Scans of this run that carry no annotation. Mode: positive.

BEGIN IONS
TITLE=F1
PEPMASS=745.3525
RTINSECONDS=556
728.5885 787
727.5715 999
726.5432 96
713.5504 81
709.4319 90
707.0509 120
702.5916 242
701.5823 221
700.2592 62
689.4133 44
688.5411 51
687.4068 115
686.5532 91
685.4813 331
684.7560 60
673.4052 46
668.6474 46
663.5278 61
660.4183 163
659.3979 154
657.2949 66
655.4442 46
647.0490 51
631.6502 54
615.4050 114
599.2919 42
503.3832 42
411.2261 49
END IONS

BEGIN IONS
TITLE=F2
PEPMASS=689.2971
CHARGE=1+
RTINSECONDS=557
689.2982 233
633.2348 999
632.2398 335
577.1713 769
576.1771 234
575.1747 68
521.1087 130
520.1144 42
389.1468 590
388.1530 177
387.1498 131
333.0838 202
332.0902 55
331.0865 63
200.9894 163
198.9926 81
END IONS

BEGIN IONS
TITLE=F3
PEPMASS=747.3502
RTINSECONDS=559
739.5195 113
738.8419 231
731.8483 120
730.4606 999
729.7880 333
728.9898 176
720.6699 90
714.4803 132
712.4773 108
711.1987 115
708.0854 149
701.4586 154
690.1693 174
689.2737 114
688.4081 121
687.4045 359
661.9749 228
631.2633 114
617.3375 151
613.1259 117
600.4335 88
559.5823 110
547.4141 134
517.5858 77
467.1776 87
440.9653 167
353.1896 86
222.2494 86
END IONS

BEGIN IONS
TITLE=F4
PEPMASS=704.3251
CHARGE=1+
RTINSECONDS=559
695.6968 89
687.3864 999
686.6907 182
645.5030 61
545.3132 57
END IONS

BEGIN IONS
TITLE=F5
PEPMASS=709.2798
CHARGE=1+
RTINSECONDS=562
709.2805 999
651.3214 207
463.1653 11
END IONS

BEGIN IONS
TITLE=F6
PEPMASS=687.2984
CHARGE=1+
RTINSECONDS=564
687.2996 207
631.2368 999
575.1740 794
519.1113 149
387.1498 656
331.0867 248
198.9927 201
END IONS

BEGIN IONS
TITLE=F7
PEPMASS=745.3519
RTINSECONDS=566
728.6229 475
727.6104 999
726.5826 85
709.1521 58
687.3557 64
686.3438 114
685.2599 241
670.9189 42
660.3749 160
659.4989 60
615.3901 61
357.3640 42
313.2733 47
END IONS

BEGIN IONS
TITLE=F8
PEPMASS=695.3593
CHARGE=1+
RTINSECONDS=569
457.1908 145
447.9604 51
360.8191 57
277.0401 59
257.1682 52
228.9820 60
207.8848 48
198.0239 55
193.0381 51
190.8297 56
185.0768 109
184.0735 999
171.0823 49
143.0847 52
131.1732 54
END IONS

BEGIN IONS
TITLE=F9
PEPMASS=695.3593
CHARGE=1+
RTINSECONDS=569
678.5635 120
677.3748 999
676.2983 311
665.2703 181
663.4979 186
659.5098 154
656.9841 354
651.0902 226
639.3801 119
637.4507 510
635.3583 425
634.4301 196
621.3420 454
613.2683 303
610.1905 199
607.4967 108
597.1942 138
575.3192 161
569.1677 174
565.5228 132
535.4139 148
507.0457 118
479.2998 144
457.3640 223
455.2252 169
365.1026 389
295.2427 122
184.1408 589
END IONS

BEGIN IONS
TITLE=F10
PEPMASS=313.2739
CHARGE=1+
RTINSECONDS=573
313.2711 999
295.2536 30
257.2618 180
239.1953 149
165.1039 15
139.1181 9
137.0931 33
123.0841 41
111.0794 15
109.0832 56
95.0850 62
85.0856 18
83.1094 41
81.0992 53
69.0811 12
67.0564 9
END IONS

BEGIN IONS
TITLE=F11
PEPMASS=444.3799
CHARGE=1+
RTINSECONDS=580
427.3308 216
426.4225 44
342.2845 999
END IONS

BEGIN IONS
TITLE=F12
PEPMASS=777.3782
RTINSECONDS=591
760.5694 144
759.3514 304
733.1817 43
719.3546 999
717.4404 248
703.7313 59
695.4923 89
692.3806 88
690.3572 385
689.3188 175
688.4963 95
674.3447 55
657.5609 43
647.5196 78
633.4385 42
613.9932 42
587.2654 50
561.4152 40
477.3071 47
441.3067 63
END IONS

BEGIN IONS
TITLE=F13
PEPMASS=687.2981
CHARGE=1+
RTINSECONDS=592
687.3000 248
631.2371 999
575.1743 773
519.1116 145
387.1500 659
331.0869 233
198.9928 192
END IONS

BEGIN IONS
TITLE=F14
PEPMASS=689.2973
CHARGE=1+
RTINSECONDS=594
689.2985 250
633.2349 999
632.2402 312
577.1716 760
576.1774 234
575.1758 62
521.1093 140
520.1149 45
389.1471 595
388.1533 188
387.1501 126
333.0840 204
332.0906 54
331.0869 65
200.9896 167
198.9927 83
END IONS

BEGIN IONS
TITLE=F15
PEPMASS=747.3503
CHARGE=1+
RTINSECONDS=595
689.2781 999
688.2990 485
687.3281 178
END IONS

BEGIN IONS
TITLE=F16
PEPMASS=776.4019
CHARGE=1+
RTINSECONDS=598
759.6010 81
758.5386 94
716.3105 120
689.3306 999
688.4008 83
687.4326 76
626.4946 41
591.6522 42
560.1281 51
END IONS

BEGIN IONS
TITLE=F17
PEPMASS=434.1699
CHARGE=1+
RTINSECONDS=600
417.0366 355
385.1207 999
237.0914 255
END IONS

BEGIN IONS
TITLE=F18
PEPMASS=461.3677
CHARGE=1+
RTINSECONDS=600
401.3475 200
400.3411 52
223.1386 594
206.1117 959
205.1056 999
204.0994 58
192.0963 43
191.1122 74
164.1012 45
163.1171 631
163.0952 42
162.1110 198
END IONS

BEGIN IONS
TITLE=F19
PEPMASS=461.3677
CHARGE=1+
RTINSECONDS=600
443.3845 172
442.4086 117
429.3592 696
428.3920 257
401.3726 165
400.4223 71
223.1462 999
206.1281 165
205.1190 196
END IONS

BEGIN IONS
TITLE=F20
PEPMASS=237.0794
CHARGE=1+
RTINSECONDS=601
220.0674 102
219.0739 999
209.1563 96
201.2301 108
195.2258 130
191.2248 207
181.1573 42
179.1482 204
177.1339 197
163.1850 80
159.1624 58
149.0771 48
138.1556 42
135.1304 74
123.0941 63
113.1074 56
105.0489 48
104.1327 290
END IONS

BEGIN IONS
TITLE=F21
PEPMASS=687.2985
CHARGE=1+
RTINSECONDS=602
687.2996 234
631.2366 999
575.1740 762
519.1111 139
387.1497 649
331.0867 230
198.9926 196
END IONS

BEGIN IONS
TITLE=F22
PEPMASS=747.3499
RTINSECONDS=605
739.2644 132
730.5402 123
729.4631 284
728.5342 70
704.2651 50
703.1268 43
689.3486 999
688.3589 525
687.2828 412
661.6555 119
617.5020 42
559.2315 43
547.4530 56
END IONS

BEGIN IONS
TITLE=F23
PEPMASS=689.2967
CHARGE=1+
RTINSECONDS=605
689.2978 200
633.2346 999
632.2396 255
577.1714 932
576.1771 222
575.1757 53
521.1088 196
520.1130 50
389.1467 698
388.1531 201
387.1499 114
333.0838 297
332.0893 66
331.0868 74
200.9894 251
198.9925 106
END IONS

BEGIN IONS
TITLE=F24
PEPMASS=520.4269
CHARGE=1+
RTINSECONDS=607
503.3367 999
502.3694 409
485.2831 105
484.5146 82
476.8383 75
465.0624 65
462.3390 96
461.3611 196
460.4145 167
459.5614 47
443.2559 43
434.8662 55
390.1832 55
371.1912 65
335.9226 45
333.1292 60
123.1388 43
END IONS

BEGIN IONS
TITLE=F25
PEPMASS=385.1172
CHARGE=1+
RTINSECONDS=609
299.0621 169
297.0461 46
281.0519 221
237.0802 50
181.0715 185
163.0609 999
149.0452 112
146.0928 338
104.0706 45
END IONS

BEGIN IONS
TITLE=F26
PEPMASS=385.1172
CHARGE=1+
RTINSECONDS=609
367.2566 60
329.2060 71
328.2732 72
181.0558 54
163.0275 999
END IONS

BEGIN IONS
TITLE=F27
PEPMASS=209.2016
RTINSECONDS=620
192.1592 94
191.0478 999
182.2305 252
173.1902 79
167.0221 499
163.1401 138
153.1816 104
151.0713 143
149.0148 494
139.1337 153
137.1440 44
135.1775 75
124.1309 63
100.0789 64
END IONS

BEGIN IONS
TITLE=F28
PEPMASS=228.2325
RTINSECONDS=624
211.1660 999
210.2332 510
193.1181 657
192.1870 118
183.1669 43
170.1557 220
169.1525 196
168.1565 102
END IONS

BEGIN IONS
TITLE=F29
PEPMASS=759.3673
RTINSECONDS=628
759.3600 193
701.3146 999
673.2853 46
645.2521 470
635.2756 59
617.2214 44
589.1941 53
579.2061 55
506.2372 309
505.2325 223
408.2595 136
407.2570 113
387.1490 94
386.2793 61
385.2744 64
375.2124 126
374.2071 186
219.1748 175
120.9663 120
END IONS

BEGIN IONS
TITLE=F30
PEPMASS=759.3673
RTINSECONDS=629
741.5480 53
701.3538 999
699.4333 45
506.3029 100
505.2491 206
374.2695 70
END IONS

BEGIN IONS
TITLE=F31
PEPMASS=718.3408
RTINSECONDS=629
718.3327 59
192.1467 404
191.1432 999
184.0736 721
163.9593 41
150.0610 41
149.0957 58
135.0804 96
END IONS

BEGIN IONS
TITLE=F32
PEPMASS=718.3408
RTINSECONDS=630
701.4774 999
700.6685 172
645.4312 167
644.5909 46
END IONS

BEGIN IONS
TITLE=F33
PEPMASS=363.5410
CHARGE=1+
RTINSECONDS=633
329.7585 399
303.1557 491
251.0453 641
212.0581 376
154.9375 442
149.0241 999
123.0814 676
109.1010 665
98.0564 388
90.1262 734
END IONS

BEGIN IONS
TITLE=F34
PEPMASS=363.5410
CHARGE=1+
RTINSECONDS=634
347.1480 63
345.4148 999
307.1374 59
305.0924 81
304.0479 54
303.1527 78
301.3221 48
278.9332 46
265.1221 48
247.0610 83
195.1897 64
177.1743 55
149.0059 72
END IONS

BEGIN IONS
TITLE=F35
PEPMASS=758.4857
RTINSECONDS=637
505.2332 999
407.2567 544
385.2746 383
374.2077 626
283.2635 42
281.0525 54
254.2467 89
219.1751 108
120.9662 360
END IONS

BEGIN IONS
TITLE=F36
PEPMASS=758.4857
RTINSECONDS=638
741.5079 94
740.5636 107
699.3989 59
698.1603 46
505.2834 999
504.3586 45
503.2119 58
374.3020 289
END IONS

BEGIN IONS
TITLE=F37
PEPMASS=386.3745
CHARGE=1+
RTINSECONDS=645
369.2545 999
368.2485 476
351.2345 135
341.9678 82
331.0171 213
328.1475 100
327.2004 204
326.1793 219
301.0132 79
296.9476 81
256.1154 166
255.1392 148
248.1790 61
240.1793 68
225.0863 69
211.1850 68
195.1523 63
184.0919 77
174.1579 76
171.1450 60
146.0560 92
145.1000 80
143.1189 61
133.1169 160
129.1181 73
122.0747 64
120.1051 124
117.0502 63
END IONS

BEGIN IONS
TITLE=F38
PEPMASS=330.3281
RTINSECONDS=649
313.3286 999
312.2999 917
END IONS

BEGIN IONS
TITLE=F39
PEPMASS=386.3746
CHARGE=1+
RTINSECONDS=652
382.4603 154
369.1733 999
368.1914 416
357.1197 48
351.2027 89
350.3025 122
345.3680 99
343.1244 67
341.1534 83
340.3607 46
331.1399 298
328.1173 114
327.1206 120
325.0585 95
323.3969 65
315.2312 42
309.2374 48
298.2864 72
281.2279 62
267.3052 43
255.2017 175
253.7666 62
251.1476 55
239.1811 45
183.1397 84
167.0697 60
140.9291 47
131.0649 63
END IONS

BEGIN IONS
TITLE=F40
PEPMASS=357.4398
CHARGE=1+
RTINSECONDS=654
357.4398 999
357.1478 60
356.4341 120
356.3508 6
END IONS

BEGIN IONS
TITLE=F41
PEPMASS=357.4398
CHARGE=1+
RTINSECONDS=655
340.3883 122
339.2550 999
328.9030 90
326.2923 87
325.3301 123
321.2091 172
310.3696 688
301.2094 111
299.2037 64
297.2758 188
295.1799 73
283.2224 196
269.1783 245
267.2784 58
265.1881 72
257.2371 65
253.2456 78
251.1634 97
239.0043 91
225.0709 244
223.2268 131
211.0616 75
209.1781 195
201.1838 58
169.2156 83
123.1593 168
113.1358 123
90.1121 112
END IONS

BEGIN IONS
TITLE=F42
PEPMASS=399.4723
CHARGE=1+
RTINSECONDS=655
382.1928 51
381.1966 262
376.3093 60
363.3389 46
358.4337 656
353.3046 66
341.1891 57
339.1659 93
311.3076 226
299.1740 999
267.1342 116
255.1981 82
199.1693 201
147.0624 70
146.1001 247
115.0902 76
END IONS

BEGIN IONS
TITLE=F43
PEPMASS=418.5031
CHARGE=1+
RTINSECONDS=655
377.4604 243
376.4565 999
375.4420 41
357.4376 164
98.9754 72
END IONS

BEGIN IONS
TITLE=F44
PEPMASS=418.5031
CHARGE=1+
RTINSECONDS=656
401.1561 137
400.2517 42
382.9726 41
377.4015 120
376.4256 333
360.1859 51
359.4132 999
END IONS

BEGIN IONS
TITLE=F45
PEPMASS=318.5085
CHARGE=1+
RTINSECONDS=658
300.9817 999
275.2925 630
243.2727 569
220.9958 954
158.0847 517
109.1207 549
77.0867 795
END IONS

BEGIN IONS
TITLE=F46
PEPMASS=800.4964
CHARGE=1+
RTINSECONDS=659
800.4966 518
762.2982 58
744.4329 999
653.8916 62
582.3314 82
554.5461 60
468.7139 63
443.9473 75
439.3848 67
314.0486 62
237.1139 56
219.1745 571
186.1806 59
100.0497 56
96.9801 46
96.9771 45
END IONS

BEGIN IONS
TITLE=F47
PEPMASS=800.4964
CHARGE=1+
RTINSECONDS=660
792.1542 44
783.6671 85
782.6101 175
756.5883 50
744.5879 999
742.6243 60
740.8353 150
739.9374 53
724.5708 40
715.2682 166
582.3714 73
524.3023 53
503.4208 55
482.2402 68
481.1018 51
363.4190 42
END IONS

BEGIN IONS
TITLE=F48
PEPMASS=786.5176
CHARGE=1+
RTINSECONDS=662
771.1974 158
769.5450 999
768.4167 894
742.6950 295
741.4484 239
730.4431 119
729.1335 158
728.4728 349
727.3688 229
726.6401 800
722.0958 159
718.0833 137
714.6522 121
712.2336 127
709.5626 196
708.4890 141
704.8540 920
703.8956 186
701.8230 263
701.0423 914
688.8846 187
688.1242 142
656.2236 168
650.2161 157
568.3118 323
468.2977 258
445.3001 160
414.1805 236
END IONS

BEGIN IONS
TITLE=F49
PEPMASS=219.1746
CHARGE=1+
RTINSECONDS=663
203.8965 121
203.1380 751
201.9715 47
201.1783 999
191.2472 440
178.0940 42
177.2187 456
175.1944 152
163.2111 469
161.1571 380
159.1786 299
149.1915 133
137.0634 57
133.1218 118
109.0967 54
END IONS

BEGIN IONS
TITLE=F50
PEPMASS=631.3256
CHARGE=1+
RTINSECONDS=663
600.3419 194
575.2311 430
575.1564 457
573.9926 182
463.2102 184
406.0337 201
387.1523 449
374.1812 196
351.2521 453
331.0915 313
307.1116 377
306.1091 788
274.1712 184
220.0981 300
198.9891 165
164.1159 331
163.1121 999
128.0600 172
121.1649 168
105.1250 148
100.0661 169
END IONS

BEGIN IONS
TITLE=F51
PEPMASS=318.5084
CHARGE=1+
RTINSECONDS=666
301.3291 521
298.0265 178
243.2563 270
223.2122 999
220.2769 185
172.0847 152
157.1983 687
99.0830 145
97.0934 184
END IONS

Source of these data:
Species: Homo sapiens
Acquired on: LTQ Velos ETD
Sample: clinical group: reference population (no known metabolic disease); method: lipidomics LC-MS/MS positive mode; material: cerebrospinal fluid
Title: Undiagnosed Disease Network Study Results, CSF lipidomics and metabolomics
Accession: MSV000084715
